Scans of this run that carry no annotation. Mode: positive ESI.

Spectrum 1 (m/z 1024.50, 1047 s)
top [> 70 %]: 534.2966, 1013.6537
high [30–70 %]: 535.2995, 1014.6614
mid [10–30 %]: 518.3208, 519.3182, 536.2983, 1015.6639
low [≤ 10 %]: 475.2211, 496.3397, 497.3437, 1001.6462, 1002.6453, 1009.5610, 1012.6167, 1014.5126, 1016.6669, 1021.6641

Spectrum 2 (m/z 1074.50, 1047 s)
top [> 70 %]: 534.2952
high [30–70 %]: 496.3362
mid [10–30 %]: 518.3163, 535.2982, 536.2957, 1059.5718
low [≤ 10 %]: 497.3389, 519.3260, 1017.5855, 1053.6188, 1054.3240, 1056.6672, 1058.7002, 1060.5916, 1067.5482, 1069.5604, 1070.5935, 1072.6021

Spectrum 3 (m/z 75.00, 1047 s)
top [> 70 %]: 59.0496
mid [10–30 %]: 61.0338, 69.0434
low [≤ 10 %]: 53.0015, 53.0386, 60.0621, 60.0766, 67.0550, 73.0644

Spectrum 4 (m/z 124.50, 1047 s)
top [> 70 %]: 58.0641, 118.0841
mid [10–30 %]: 59.0481, 59.0721, 60.0431, 65.0374, 72.0803, 73.0640, 108.0761, 114.0895, 121.0298
low [≤ 10 %]: 78.0364, 91.0524, 93.0576, 106.0651, 109.0100, 119.0876, 122.0937

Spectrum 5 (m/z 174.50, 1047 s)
top [> 70 %]: 158.1546
high [30–70 %]: 135.0447, 149.0257
mid [10–30 %]: 91.0553, 93.0699, 102.0920, 105.0700, 121.0272, 133.0664, 135.0977, 156.0821, 157.0869, 158.0985, 159.1569, 162.1082, 163.0381, 164.1064, 172.1093

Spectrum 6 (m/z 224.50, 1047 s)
top [> 70 %]: 149.0246, 205.1595
high [30–70 %]: 220.1840
mid [10–30 %]: 73.0665, 91.0545, 93.0699, 115.0557, 129.0722, 135.1164, 141.0025, 159.0682, 165.0561, 173.0857, 177.1298, 206.1631, 217.1069, 219.1778, 222.1167

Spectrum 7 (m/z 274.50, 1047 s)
top [> 70 %]: 149.0232
mid [10–30 %]: 150.0265, 256.2992
low [≤ 10 %]: 57.0708, 107.0855, 121.0276, 135.1176, 165.0567, 201.0484, 205.0855, 223.1284, 237.2219, 249.1841, 251.1968, 256.2623, 257.3042, 269.1975, 270.2797

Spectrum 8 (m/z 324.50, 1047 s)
top [> 70 %]: 304.3005
mid [10–30 %]: 91.0537, 212.2374, 277.2161, 293.2104, 295.2255, 305.3050
low [≤ 10 %]: 58.0638, 95.0846, 119.0874, 121.0989, 133.0998, 195.1393, 247.1967, 278.2254, 309.1918, 311.2265, 315.1984

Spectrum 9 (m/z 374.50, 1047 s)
top [> 70 %]: 149.0240, 296.2940
high [30–70 %]: 85.0271, 105.0692
mid [10–30 %]: 129.0543, 145.1014, 173.1476, 319.2350, 333.2765, 349.2790, 350.3053, 353.2368, 355.0748, 365.3008, 367.1998, 369.1748, 371.2332, 372.3130

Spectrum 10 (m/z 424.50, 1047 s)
top [> 70 %]: 397.3123, 415.3156, 419.3099
high [30–70 %]: 105.0704, 113.0585, 383.2923, 398.3148, 401.3044, 405.1444, 407.1384, 407.2783, 414.3016
mid [10–30 %]: 359.2918, 401.2250, 402.3144, 409.3060, 413.2945, 422.3303

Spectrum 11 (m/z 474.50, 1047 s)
top [> 70 %]: 184.0740
high [30–70 %]: 104.1074
mid [10–30 %]: 185.0772, 313.2771
low [≤ 10 %]: 60.0817, 86.0968, 105.1111, 125.0012, 166.0643, 186.0786, 258.1123, 314.2790, 419.2596, 454.2940, 466.3030, 467.3011

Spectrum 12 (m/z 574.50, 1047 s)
top [> 70 %]: 466.3023, 496.3425
high [30–70 %]: 467.3058, 570.3541
mid [10–30 %]: 184.0722, 339.2898, 468.2982, 484.3129, 497.3454, 501.3385, 518.3273, 534.2950, 569.3214, 571.3544
low [≤ 10 %]: 459.2454, 483.3347, 557.3161, 561.3326

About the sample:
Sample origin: Homo sapiens
Acquired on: TripleTOF 5600+
Run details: material: serum; clinical group: NASH with hepatocellular carcinoma; method: SWATH positive mode
Project: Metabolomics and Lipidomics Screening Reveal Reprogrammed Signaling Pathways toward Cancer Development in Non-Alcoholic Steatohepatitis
